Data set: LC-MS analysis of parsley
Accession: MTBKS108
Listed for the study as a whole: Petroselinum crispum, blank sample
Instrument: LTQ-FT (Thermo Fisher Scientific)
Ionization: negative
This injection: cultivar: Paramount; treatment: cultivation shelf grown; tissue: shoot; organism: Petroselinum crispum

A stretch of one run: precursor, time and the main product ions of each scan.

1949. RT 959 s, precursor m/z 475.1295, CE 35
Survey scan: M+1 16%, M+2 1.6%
132.993 (100.0%)
261.215 (13.8%)
308.718 (13.2%)
329.249 (17.2%)
341.118 (57.8%)
359.179 (15.5%)
370.934 (12.0%)
385.279 (42.7%)
389.217 (10.3%)
456.967 (25.0%)

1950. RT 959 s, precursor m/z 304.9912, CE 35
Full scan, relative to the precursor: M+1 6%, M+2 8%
114.910 (8.2%)
132.912 (100.0%)

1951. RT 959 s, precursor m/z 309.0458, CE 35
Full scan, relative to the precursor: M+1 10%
114.967 (7.7%)
133.016 (100.0%)
175.015 (16.4%)
263.197 (2.6%)
290.993 (9.3%)

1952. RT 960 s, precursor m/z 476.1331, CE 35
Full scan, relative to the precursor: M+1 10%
133.127 (38.0%)
299.987 (49.9%)
325.843 (43.6%)
342.064 (78.0%)
356.111 (48.1%)
358.018 (72.9%)
389.220 (100.0%)
403.932 (53.5%)
429.923 (24.0%)
459.783 (23.0%)

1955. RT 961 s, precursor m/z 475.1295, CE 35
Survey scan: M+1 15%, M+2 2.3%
133.074 (100.0%)
241.076 (16.7%)
245.093 (7.7%)
303.016 (7.4%)
328.781 (12.4%)
341.068 (37.4%)
358.856 (11.8%)
411.319 (12.9%)
431.247 (8.8%)
456.942 (48.1%)

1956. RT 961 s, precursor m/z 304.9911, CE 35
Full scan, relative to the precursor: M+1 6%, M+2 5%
114.910 (7.0%)
132.893 (100.0%)

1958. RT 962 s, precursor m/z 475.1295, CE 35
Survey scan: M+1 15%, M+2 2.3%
208.051 (16.8%)
304.157 (28.1%)
342.056 (100.0%)
354.855 (18.0%)
369.757 (16.9%)
372.058 (44.8%)
386.463 (28.3%)
389.207 (89.2%)
416.306 (33.1%)
430.033 (29.5%)

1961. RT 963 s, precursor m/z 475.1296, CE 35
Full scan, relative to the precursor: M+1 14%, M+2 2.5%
132.979 (100.0%)
328.926 (23.7%)
337.408 (16.6%)
341.104 (37.0%)
358.972 (30.1%)
413.361 (37.9%)
428.909 (25.1%)
431.289 (19.9%)
438.742 (16.8%)
456.962 (29.1%)

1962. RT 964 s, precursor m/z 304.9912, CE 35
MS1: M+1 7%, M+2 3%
114.977 (7.0%)
133.009 (100.0%)

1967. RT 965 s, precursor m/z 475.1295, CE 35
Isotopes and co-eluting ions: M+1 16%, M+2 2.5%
132.967 (100.0%)
303.179 (9.8%)
329.104 (10.9%)
333.140 (12.6%)
341.236 (21.4%)
343.208 (8.7%)
359.076 (8.2%)
370.891 (17.7%)
403.070 (11.2%)
430.848 (20.6%)

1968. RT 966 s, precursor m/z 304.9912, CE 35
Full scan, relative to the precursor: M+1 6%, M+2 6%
114.980 (6.8%)
132.929 (100.0%)

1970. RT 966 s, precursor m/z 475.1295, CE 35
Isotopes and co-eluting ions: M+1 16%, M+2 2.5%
133.969 (41.6%)
244.084 (35.1%)
304.187 (37.1%)
324.133 (66.6%)
342.246 (38.4%)
360.390 (28.9%)
389.448 (68.2%)
432.689 (32.0%)
457.703 (100.0%)
458.384 (26.9%)

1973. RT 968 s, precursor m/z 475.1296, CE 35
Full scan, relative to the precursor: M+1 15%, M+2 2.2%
132.957 (100.0%)
255.037 (31.1%)
280.890 (18.7%)
303.202 (18.2%)
305.788 (27.1%)
310.883 (18.1%)
329.170 (37.3%)
341.222 (23.5%)
413.318 (30.5%)
457.015 (35.9%)

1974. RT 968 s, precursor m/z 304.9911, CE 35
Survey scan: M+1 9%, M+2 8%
115.003 (6.9%)
132.920 (100.0%)

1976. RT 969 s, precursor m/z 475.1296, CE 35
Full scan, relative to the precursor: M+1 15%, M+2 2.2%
341.971 (100.0%)
364.041 (10.2%)
378.260 (24.0%)
389.128 (69.0%)
440.318 (16.0%)
457.773 (72.8%)

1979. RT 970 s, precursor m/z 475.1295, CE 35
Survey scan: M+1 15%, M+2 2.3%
132.857 (100.0%)
286.048 (17.0%)
302.883 (21.5%)
340.762 (35.5%)
357.185 (15.9%)
385.300 (34.4%)
395.292 (19.6%)
415.163 (13.8%)
430.977 (43.0%)
456.903 (18.4%)

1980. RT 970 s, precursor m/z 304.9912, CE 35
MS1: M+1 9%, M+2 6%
114.975 (6.6%)
132.933 (100.0%)

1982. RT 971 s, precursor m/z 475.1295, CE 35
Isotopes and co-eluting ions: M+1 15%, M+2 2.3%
133.938 (31.9%)
191.195 (18.0%)
300.769 (16.1%)
316.102 (23.6%)
328.259 (35.1%)
348.094 (55.3%)
430.010 (33.4%)
432.419 (26.9%)
458.268 (100.0%)
459.520 (47.7%)

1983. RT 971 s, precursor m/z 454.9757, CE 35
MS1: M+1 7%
321.025 (100.0%)
383.235 (2.5%)

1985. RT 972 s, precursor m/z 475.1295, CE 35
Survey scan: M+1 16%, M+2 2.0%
132.936 (100.0%)
303.107 (22.7%)
341.063 (53.2%)
346.894 (25.7%)
370.851 (14.6%)
385.009 (43.3%)
413.208 (57.3%)
431.074 (24.4%)
455.293 (20.7%)
456.965 (96.4%)

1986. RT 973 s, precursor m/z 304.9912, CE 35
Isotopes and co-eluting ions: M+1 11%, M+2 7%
115.000 (8.0%)
132.921 (100.0%)

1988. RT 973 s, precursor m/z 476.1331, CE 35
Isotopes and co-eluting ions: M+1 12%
134.151 (46.6%)
191.102 (42.6%)
306.185 (24.3%)
341.939 (100.0%)
378.237 (25.5%)
389.110 (44.4%)
414.125 (15.1%)
430.170 (29.0%)
431.672 (12.8%)
458.051 (30.6%)

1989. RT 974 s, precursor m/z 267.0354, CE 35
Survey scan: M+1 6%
132.929 (100.0%)
160.919 (22.8%)
179.027 (18.8%)
182.777 (21.0%)
197.025 (12.8%)
201.052 (16.3%)
207.137 (42.2%)
212.240 (15.4%)
221.006 (56.0%)
223.029 (56.9%)

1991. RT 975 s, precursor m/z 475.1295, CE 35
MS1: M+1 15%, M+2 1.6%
132.990 (100.0%)
306.309 (17.5%)
341.018 (27.2%)
385.290 (34.8%)
411.029 (15.2%)
415.116 (12.1%)
428.687 (14.0%)
432.240 (15.6%)
433.161 (18.2%)
457.045 (47.6%)

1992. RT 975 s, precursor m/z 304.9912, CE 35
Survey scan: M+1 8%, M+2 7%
115.003 (7.8%)
132.932 (100.0%)

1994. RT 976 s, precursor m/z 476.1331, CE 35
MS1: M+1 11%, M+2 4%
190.889 (35.9%)
255.904 (36.8%)
280.150 (28.1%)
293.232 (35.2%)
296.100 (38.3%)
342.073 (82.1%)
343.940 (35.1%)
388.673 (33.0%)
389.290 (100.0%)
458.366 (29.1%)

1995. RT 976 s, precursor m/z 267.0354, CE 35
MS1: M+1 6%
133.015 (100.0%)
141.130 (14.1%)
143.083 (13.7%)
161.082 (23.1%)
178.158 (10.4%)
205.247 (36.0%)
221.128 (80.4%)
223.116 (84.8%)
238.736 (9.2%)
249.214 (22.7%)

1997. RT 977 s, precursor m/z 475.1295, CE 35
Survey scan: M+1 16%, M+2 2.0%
133.072 (100.0%)
191.008 (9.3%)
303.061 (9.6%)
329.382 (24.0%)
341.044 (29.2%)
342.048 (17.9%)
359.073 (8.3%)
384.969 (12.6%)
415.279 (20.0%)
457.034 (49.8%)

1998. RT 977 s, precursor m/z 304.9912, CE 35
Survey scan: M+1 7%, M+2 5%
115.032 (6.9%)
132.893 (100.0%)

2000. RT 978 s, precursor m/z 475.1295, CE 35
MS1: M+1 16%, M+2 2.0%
307.283 (12.7%)
342.019 (100.0%)
360.017 (7.9%)
371.388 (17.8%)
386.225 (10.9%)
389.062 (85.7%)
402.316 (17.4%)
440.217 (47.5%)
457.666 (61.1%)
459.117 (38.5%)
